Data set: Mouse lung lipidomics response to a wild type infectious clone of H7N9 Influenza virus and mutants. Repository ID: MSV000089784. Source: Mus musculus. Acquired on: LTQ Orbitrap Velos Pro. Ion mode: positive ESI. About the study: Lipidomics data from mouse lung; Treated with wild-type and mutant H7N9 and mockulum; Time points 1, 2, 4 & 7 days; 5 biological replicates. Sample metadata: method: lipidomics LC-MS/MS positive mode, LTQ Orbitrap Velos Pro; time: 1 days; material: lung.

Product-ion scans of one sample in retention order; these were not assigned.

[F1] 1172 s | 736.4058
m=183.9885 i=100
m=185.0070 i=25
m=186.0261 i=6
m=525.2435 i=7
m=551.5463 i=72
m=595.4971 i=11
m=604.4500 i=5
m=636.6450 i=10
m=637.3890 i=79
m=638.3544 i=12
m=649.5386 i=5
m=668.3632 i=4
m=676.3765 i=13
m=679.4910 i=6
m=680.4480 i=5
m=692.0063 i=8
m=693.1752 i=16
m=695.4078 i=8
m=700.4248 i=8
m=704.4291 i=11
m=718.3677 i=52
m=719.3798 i=18

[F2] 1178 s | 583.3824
m=219.1149 i=37
m=525.3224 i=5
m=526.2423 i=40
m=527.1741 i=100
m=527.9135 i=4

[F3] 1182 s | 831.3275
m=116.9675 i=50
m=146.1287 i=5
m=156.0100 i=6
m=184.0721 i=59
m=185.0764 i=6
m=195.0346 i=100
m=309.7655 i=5
m=413.2660 i=5
m=525.1560 i=13
m=559.8469 i=5
m=581.7476 i=6
m=740.3802 i=5
m=794.7488 i=5

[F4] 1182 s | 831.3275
m=195.0287 i=100
m=645.7641 i=20
m=646.6979 i=7
m=659.1779 i=4
m=812.5939 i=13
m=813.6000 i=15

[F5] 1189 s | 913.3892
m=277.0295 i=10
m=623.5906 i=12
m=653.5518 i=39
m=659.4443 i=31
m=660.4027 i=12
m=688.6115 i=9
m=727.7189 i=11
m=728.5551 i=30
m=735.2177 i=13
m=747.5238 i=10
m=768.5939 i=11
m=825.7454 i=16
m=826.6946 i=13
m=832.6534 i=10
m=839.4335 i=15
m=851.9006 i=11
m=854.5029 i=15
m=855.3317 i=12
m=868.5170 i=11
m=894.8679 i=47
m=895.6130 i=100
m=896.4137 i=17

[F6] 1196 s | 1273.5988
m=525.1827 i=14
m=581.2666 i=41
m=637.3201 i=100

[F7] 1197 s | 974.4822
m=253.0316 i=14
m=637.7267 i=15
m=656.4248 i=53
m=665.7105 i=19
m=689.2328 i=37
m=696.5122 i=24
m=714.7140 i=25
m=719.5463 i=18
m=733.4810 i=15
m=763.4025 i=22
m=798.7089 i=14
m=842.4945 i=19
m=873.5764 i=13
m=876.6478 i=21
m=902.3002 i=21
m=910.8773 i=14
m=915.6780 i=25
m=918.5081 i=13
m=930.7354 i=29
m=943.9937 i=31
m=956.6975 i=100
m=957.7212 i=18

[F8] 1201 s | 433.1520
m=215.1096 i=7
m=271.1598 i=12
m=279.0752 i=25
m=320.9872 i=30
m=322.9203 i=11
m=335.1559 i=100
m=377.1029 i=73
m=415.3232 i=6

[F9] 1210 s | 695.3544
m=184.0621 i=29
m=328.7500 i=14
m=357.8275 i=16
m=510.4193 i=51
m=551.3443 i=17
m=554.5341 i=18
m=561.6874 i=13
m=571.6467 i=15
m=582.6726 i=14
m=597.6292 i=16
m=610.4739 i=15
m=619.5940 i=17
m=621.4385 i=100
m=622.4028 i=83
m=633.3593 i=12
m=635.3690 i=26
m=659.3848 i=18
m=662.8146 i=16
m=676.4384 i=14
m=677.6651 i=29
m=678.6121 i=17
m=686.7593 i=22

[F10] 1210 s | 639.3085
m=184.0722 i=6
m=393.0847 i=6
m=394.0873 i=9
m=395.0904 i=7
m=526.1806 i=18
m=527.1837 i=37
m=582.2426 i=25
m=583.2461 i=100
m=639.3069 i=16

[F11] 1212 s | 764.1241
m=184.0062 i=75
m=185.0339 i=12
m=496.3106 i=13
m=509.2753 i=13
m=578.6132 i=50
m=579.5889 i=100
m=603.7177 i=13
m=606.3846 i=23
m=623.5360 i=39
m=633.5275 i=12
m=666.5892 i=17
m=692.2366 i=13
m=698.5831 i=15
m=701.5399 i=13
m=703.5637 i=12
m=704.4677 i=28
m=706.3901 i=13
m=713.6472 i=14
m=728.5231 i=26
m=732.5206 i=29
m=745.5393 i=57
m=746.4833 i=75

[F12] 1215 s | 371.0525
m=106.1439 i=10
m=129.0022 i=15
m=147.0911 i=10
m=194.9997 i=23
m=241.0910 i=12
m=259.1890 i=48
m=268.2735 i=5
m=269.0244 i=5
m=295.0236 i=16
m=309.3004 i=6
m=311.0515 i=17
m=325.2975 i=5
m=326.3144 i=6
m=329.0229 i=100
m=330.0272 i=5
m=352.9864 i=36
m=354.2698 i=7
m=355.0823 i=30

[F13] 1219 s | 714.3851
m=181.0250 i=4
m=283.1078 i=5
m=313.1186 i=11
m=369.1810 i=55
m=557.2036 i=31
m=613.2659 i=100
m=669.3282 i=97

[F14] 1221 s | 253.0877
m=59.0892 i=16
m=139.1763 i=4
m=141.1404 i=7
m=169.1025 i=7
m=177.1247 i=5
m=193.0572 i=19
m=194.9825 i=29
m=197.1277 i=11
m=207.1331 i=15
m=211.0501 i=54
m=212.0198 i=4
m=217.1716 i=16
m=235.1498 i=100

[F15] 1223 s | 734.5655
m=184.0660 i=100
m=549.5509 i=10
m=593.5267 i=4
m=605.3644 i=13
m=716.5060 i=10

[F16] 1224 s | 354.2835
m=103.0670 i=100
m=175.0797 i=74
m=336.2261 i=15
m=337.2406 i=39

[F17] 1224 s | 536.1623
m=104.1065 i=7
m=149.0441 i=54
m=167.0545 i=12
m=173.0797 i=5
m=184.0722 i=15
m=221.0833 i=10
m=223.0624 i=11
m=239.0936 i=5
m=281.0499 i=74
m=299.0604 i=100
m=326.9636 i=5
m=341.0164 i=10
m=344.9748 i=25
m=359.0271 i=16
m=415.0346 i=45

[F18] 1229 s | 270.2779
m=200.1552 i=4
m=224.1706 i=5
m=225.1978 i=5
m=234.2750 i=5
m=235.1790 i=10
m=242.2819 i=5
m=252.2037 i=100
m=253.2021 i=84

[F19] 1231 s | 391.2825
m=113.0716 i=31
m=148.9517 i=92
m=166.9675 i=26
m=195.1162 i=8
m=250.9994 i=8
m=261.2016 i=18
m=279.1443 i=100
m=373.2717 i=14

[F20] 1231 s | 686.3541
m=146.9815 i=6
m=149.0442 i=13
m=184.0722 i=100
m=221.0834 i=10
m=225.0417 i=11
m=285.0081 i=8
m=299.0606 i=4
m=341.0158 i=9
m=342.0179 i=5
m=343.0144 i=9
m=355.0682 i=4
m=359.0260 i=16
m=360.0265 i=8
m=361.0234 i=14

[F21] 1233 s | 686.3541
m=184.0954 i=18
m=340.9627 i=9
m=343.0228 i=13
m=355.1496 i=17
m=356.1542 i=13
m=357.1820 i=9
m=429.1465 i=53
m=430.1480 i=35
m=431.0913 i=91
m=432.1435 i=8
m=447.2082 i=7
m=545.4571 i=23
m=546.3804 i=19
m=587.5187 i=6
m=588.5987 i=9
m=623.4961 i=6
m=628.4464 i=8
m=641.4261 i=8
m=653.1439 i=8
m=667.7309 i=8
m=668.5178 i=29
m=669.3937 i=100

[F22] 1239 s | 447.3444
m=99.1227 i=18
m=141.0848 i=74
m=148.9823 i=9
m=288.2998 i=11
m=289.1382 i=100
m=293.3033 i=5
m=307.1539 i=31
m=342.9826 i=5
m=387.2302 i=6
m=389.3474 i=5
m=391.2281 i=6
m=402.3888 i=5
m=429.2795 i=25
m=430.2746 i=9
m=431.1253 i=66

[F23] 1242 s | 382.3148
m=103.0589 i=100
m=175.0695 i=51
m=290.2828 i=15
m=294.2563 i=5
m=322.2304 i=4
m=336.3466 i=9
m=337.2848 i=32
m=346.3056 i=7
m=364.3438 i=59
m=365.3075 i=20

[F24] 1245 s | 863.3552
m=194.9841 i=13
m=669.3927 i=100
m=678.7467 i=7
m=776.6887 i=6
m=845.6842 i=10
m=846.6917 i=4

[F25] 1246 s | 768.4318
m=100.1117 i=100
m=184.0722 i=12
m=313.1185 i=7
m=369.1809 i=42
m=557.2038 i=21
m=613.2659 i=84
m=669.3281 i=89

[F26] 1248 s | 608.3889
m=183.9905 i=100
m=467.3687 i=20
m=553.3549 i=4
m=590.4039 i=20
m=591.4018 i=7

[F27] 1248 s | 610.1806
m=149.0441 i=15
m=184.0722 i=95
m=185.0758 i=19
m=221.0829 i=27
m=239.0935 i=13
m=281.0496 i=14
m=285.0080 i=31
m=299.0603 i=22
m=344.9743 i=5
m=355.0679 i=100
m=400.9827 i=11
m=415.0346 i=10
m=418.9932 i=7

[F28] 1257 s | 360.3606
m=91.1206 i=2
m=118.9971 i=2
m=240.2883 i=3
m=268.2455 i=21
m=297.1936 i=4
m=315.1237 i=12
m=342.2834 i=35
m=343.2262 i=3
m=360.3578 i=100

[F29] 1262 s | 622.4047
m=184.0056 i=100
m=481.3946 i=12
m=562.3678 i=5
m=577.4789 i=20
m=578.4786 i=22
m=604.4492 i=8

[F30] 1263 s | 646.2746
m=184.1483 i=7
m=225.9783 i=50
m=306.0141 i=16
m=346.0150 i=7
m=505.4549 i=38
m=506.4320 i=57
m=507.4668 i=7
m=528.5458 i=6
m=547.5453 i=7
m=569.4124 i=9
m=583.4141 i=8
m=586.2967 i=20
m=587.4860 i=7
m=588.4946 i=5
m=602.5182 i=100
m=611.5006 i=5
m=614.3802 i=8
m=627.6669 i=6
m=628.3930 i=77
m=629.3856 i=21
m=637.2791 i=39
m=638.1315 i=6

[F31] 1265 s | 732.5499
m=183.9921 i=100
m=547.5058 i=5
m=591.5592 i=5
m=634.6038 i=5
m=673.4827 i=4
m=676.4756 i=7
m=714.5032 i=18
m=715.5918 i=11

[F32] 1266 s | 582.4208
m=440.4097 i=4
m=441.3690 i=25
m=519.4851 i=14
m=523.2852 i=5
m=524.3749 i=38
m=525.2338 i=15
m=526.1618 i=100
m=527.2873 i=10
m=537.4164 i=16
m=552.3970 i=6
m=564.3947 i=30
m=565.4193 i=20

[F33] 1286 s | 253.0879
m=59.0562 i=19
m=123.0501 i=4
m=151.0507 i=8
m=165.1045 i=5
m=168.9561 i=11
m=175.0770 i=6
m=193.0558 i=17
m=195.0039 i=49
m=197.1057 i=14
m=207.2115 i=16
m=210.9832 i=77
m=211.9251 i=6
m=217.1464 i=25
m=225.2679 i=7
m=235.1145 i=100
m=236.1189 i=7

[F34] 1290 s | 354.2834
m=103.0632 i=100
m=175.0529 i=71
m=309.2722 i=5
m=313.2241 i=6
m=336.3744 i=14
m=337.2487 i=42

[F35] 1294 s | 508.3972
m=307.1566 i=23
m=367.3517 i=18
m=445.2890 i=100
m=448.3395 i=7
m=463.3538 i=30
m=490.3201 i=7

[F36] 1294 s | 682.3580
m=104.1061 i=4
m=184.0721 i=55
m=185.0756 i=10
m=322.0142 i=7
m=525.1755 i=19
m=581.2394 i=100
m=637.3012 i=47

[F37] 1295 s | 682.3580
m=184.0770 i=5
m=497.4029 i=9
m=546.3222 i=6
m=606.3873 i=11
m=619.4020 i=5
m=637.3132 i=100
m=664.3896 i=11

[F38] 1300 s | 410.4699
m=216.9516 i=100
m=347.2408 i=6
m=350.2204 i=11
m=365.2229 i=15
m=369.2076 i=4
m=392.3123 i=29
m=393.2377 i=20

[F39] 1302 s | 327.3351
m=174.9687 i=9
m=250.9667 i=100
m=253.2432 i=9
m=267.2270 i=12
m=285.2072 i=5
m=295.3604 i=7
m=309.1943 i=20
m=310.2052 i=8

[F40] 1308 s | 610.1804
m=149.0440 i=17
m=184.0722 i=32
m=185.0759 i=7
m=221.0831 i=29
m=239.0937 i=14
m=281.0497 i=14
m=285.0082 i=29
m=299.0602 i=19
m=344.9749 i=5
m=355.0680 i=100
m=400.9828 i=10
m=415.0354 i=8
m=418.9933 i=6

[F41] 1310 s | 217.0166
m=111.1127 i=5
m=115.0101 i=8
m=119.0798 i=5
m=147.1020 i=8
m=155.1463 i=49
m=157.0826 i=59
m=157.9730 i=14
m=161.1862 i=10
m=173.1732 i=26
m=175.9622 i=86
m=198.1823 i=7
m=199.1245 i=100
m=200.0912 i=10

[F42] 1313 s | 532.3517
m=431.2614 i=23
m=469.2755 i=5
m=487.2992 i=100
m=514.3304 i=8
m=515.3799 i=6

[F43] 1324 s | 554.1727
m=371.1140 i=12
m=473.3826 i=9
m=491.4344 i=28
m=493.5976 i=4
m=494.3997 i=7
m=496.4412 i=5
m=508.5704 i=12
m=509.3953 i=30
m=535.4667 i=12
m=536.4162 i=24
m=537.4614 i=100

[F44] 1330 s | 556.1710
m=283.3005 i=8
m=311.1628 i=21
m=313.1049 i=14
m=371.1513 i=32
m=372.1677 i=16
m=373.1344 i=73
m=381.2802 i=8
m=458.5183 i=10
m=465.2642 i=9
m=475.6567 i=9
m=483.4464 i=11
m=492.3763 i=9
m=493.4967 i=73
m=496.4160 i=9
m=510.3958 i=18
m=511.4273 i=39
m=520.2914 i=11
m=521.3353 i=26
m=528.4740 i=8
m=537.5608 i=15
m=538.4752 i=100
m=539.4271 i=35

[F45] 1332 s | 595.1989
m=183.9999 i=11
m=317.3202 i=23
m=339.2940 i=13
m=341.0276 i=21
m=373.0492 i=12
m=393.4489 i=13
m=454.4029 i=54
m=488.0247 i=13
m=497.4570 i=12
m=532.4158 i=11
m=534.9061 i=35
m=535.6912 i=21
m=536.4869 i=9
m=537.4572 i=15
m=549.5522 i=19
m=550.5469 i=15
m=551.4506 i=10
m=563.4393 i=14
m=576.4946 i=30
m=577.4573 i=100
m=578.4420 i=15
m=579.1503 i=19

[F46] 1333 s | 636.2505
m=183.9238 i=37
m=353.1940 i=22
m=354.2167 i=9
m=371.1223 i=83
m=451.3500 i=18
m=495.4208 i=19
m=519.3054 i=7
m=524.4326 i=16
m=536.8575 i=7
m=560.4909 i=8
m=573.3760 i=10
m=575.5475 i=10
m=576.4344 i=12
m=577.4882 i=12
m=578.5356 i=9
m=579.3638 i=13
m=580.2662 i=12
m=591.4687 i=100
m=601.3660 i=8
m=617.8318 i=42
m=618.5461 i=47
m=619.4658 i=13

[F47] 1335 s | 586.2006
m=225.0764 i=4
m=357.1371 i=6
m=359.0995 i=5
m=371.0665 i=9
m=372.1149 i=20
m=373.0825 i=90
m=374.0633 i=54
m=375.0501 i=100
m=523.1469 i=27
m=568.3915 i=5

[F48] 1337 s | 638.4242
m=100.1117 i=92
m=101.1148 i=6
m=184.0721 i=23
m=337.0195 i=5
m=393.0858 i=10
m=394.0886 i=11
m=470.1221 i=5
m=525.1781 i=11
m=526.1801 i=37
m=581.2390 i=13
m=582.2426 i=100

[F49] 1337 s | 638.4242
m=453.4376 i=6
m=497.4411 i=10
m=526.2822 i=4
m=575.5292 i=5
m=581.3074 i=14
m=582.3223 i=100
m=583.2756 i=4
m=593.3138 i=6
m=620.3831 i=10

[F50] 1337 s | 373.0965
m=106.0855 i=6
m=266.9995 i=5
m=268.9943 i=14
m=283.0466 i=6
m=283.2624 i=13
m=285.0081 i=22
m=286.0083 i=16
m=287.0052 i=100
m=301.0562 i=6
m=357.0659 i=64

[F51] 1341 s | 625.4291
m=219.1508 i=53
m=339.3924 i=18
m=369.0853 i=9
m=370.2758 i=11
m=381.1562 i=9
m=439.5300 i=27
m=440.4751 i=61
m=484.3915 i=37
m=497.4214 i=8
m=508.7511 i=9
m=526.4425 i=10
m=544.5411 i=7
m=549.5372 i=11
m=562.5220 i=10
m=565.5153 i=33
m=567.3592 i=15
m=569.4508 i=21
m=579.5511 i=10
m=580.4476 i=16
m=589.5947 i=13
m=607.3226 i=100
m=608.4415 i=29

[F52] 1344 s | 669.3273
m=181.0251 i=25
m=245.0922 i=8
m=283.1080 i=13
m=313.1185 i=37
m=369.1810 i=100
m=501.1422 i=4
m=557.2037 i=54
m=613.2659 i=75
m=669.3278 i=27

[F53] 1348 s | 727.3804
m=183.9610 i=6
m=428.9198 i=4
m=449.3817 i=5
m=454.3850 i=5
m=455.0867 i=4
m=542.4641 i=6
m=547.5649 i=6
m=595.3826 i=5
m=607.6388 i=16
m=629.5425 i=73
m=639.5328 i=5
m=651.5557 i=8
m=664.5977 i=5
m=667.7474 i=16
m=668.6512 i=12
m=669.5262 i=100
m=670.5017 i=5
m=673.4656 i=5
m=682.6461 i=7
m=709.3596 i=34
m=710.3159 i=7

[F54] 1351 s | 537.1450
m=149.0440 i=75
m=150.0426 i=15
m=167.0546 i=21
m=221.0832 i=13
m=223.0622 i=13
m=281.0495 i=71
m=282.0501 i=72
m=299.0601 i=88
m=300.0605 i=100
m=304.9012 i=7
m=322.9119 i=13
m=342.0176 i=11
m=344.9747 i=16
m=345.9742 i=25
m=359.0270 i=12
m=360.0260 i=19
m=360.8380 i=8
m=415.0353 i=19
m=416.0350 i=66
m=419.8507 i=29
m=453.8501 i=7
m=478.8631 i=24

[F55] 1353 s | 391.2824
m=113.1294 i=32
m=148.9250 i=89
m=166.9514 i=22
m=261.0698 i=21
m=279.1218 i=100
m=373.3141 i=13

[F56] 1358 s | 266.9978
m=98.9839 i=1
m=109.1008 i=1
m=121.1002 i=1
m=123.0799 i=1
m=169.0856 i=1
m=239.2001 i=1
m=248.2453 i=1
m=249.1823 i=1
m=250.9656 i=1
m=266.9980 i=100

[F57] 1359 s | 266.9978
m=123.1343 i=10
m=137.1382 i=4
m=151.1843 i=6
m=153.1799 i=5
m=155.0205 i=5
m=169.1080 i=15
m=193.0902 i=4
m=197.0904 i=6
m=203.0929 i=5
m=207.0806 i=9
m=209.0606 i=7
m=211.0795 i=12
m=221.1712 i=5
m=224.1135 i=5
m=224.9845 i=6
m=231.2437 i=15
m=239.1958 i=4
m=248.2094 i=18
m=249.1551 i=100
m=250.2558 i=5

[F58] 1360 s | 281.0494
m=97.1352 i=5
m=123.1033 i=5
m=151.1538 i=7
m=179.0508 i=4
m=185.1591 i=4
m=197.2024 i=4
m=207.1922 i=7
m=221.1122 i=31
m=223.1931 i=7
m=235.2442 i=11
m=239.2635 i=8
m=245.2687 i=19
m=262.2289 i=5
m=263.1617 i=100
m=264.2635 i=7

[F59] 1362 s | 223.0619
m=177.0284 i=31
m=205.0933 i=22
m=207.0141 i=100

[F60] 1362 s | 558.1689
m=328.1139 i=10
m=373.1391 i=11
m=417.3640 i=25
m=428.2430 i=11
m=435.2599 i=11
m=441.4383 i=13
m=458.3982 i=12
m=477.2980 i=27
m=484.2917 i=10
m=493.3855 i=10
m=494.8651 i=14
m=495.5241 i=53
m=497.5900 i=16
m=499.5324 i=14
m=500.3272 i=21
m=512.6909 i=12
m=513.4059 i=31
m=523.2943 i=13
m=539.6365 i=29
m=540.3691 i=87
m=541.3973 i=100
m=549.2187 i=28

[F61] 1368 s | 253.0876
m=123.1001 i=7
m=140.9537 i=6
m=165.1845 i=9
m=169.0549 i=8
m=183.0856 i=4
m=193.1256 i=14
m=195.0906 i=39
m=197.1550 i=18
m=207.2349 i=20
m=211.0066 i=55
m=217.1626 i=17
m=235.1607 i=100
m=236.1159 i=12

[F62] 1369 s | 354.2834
m=103.0650 i=100
m=175.0812 i=84
m=267.0073 i=26
m=336.2352 i=11
m=337.2427 i=33

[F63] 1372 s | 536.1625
m=149.0440 i=46
m=167.0545 i=10
m=221.0833 i=10
m=223.0619 i=9
m=239.0932 i=6
m=281.0496 i=76
m=299.0601 i=100
m=341.0160 i=10
m=344.9742 i=14
m=359.0264 i=15
m=415.0345 i=56
m=476.8709 i=4
m=503.1043 i=9
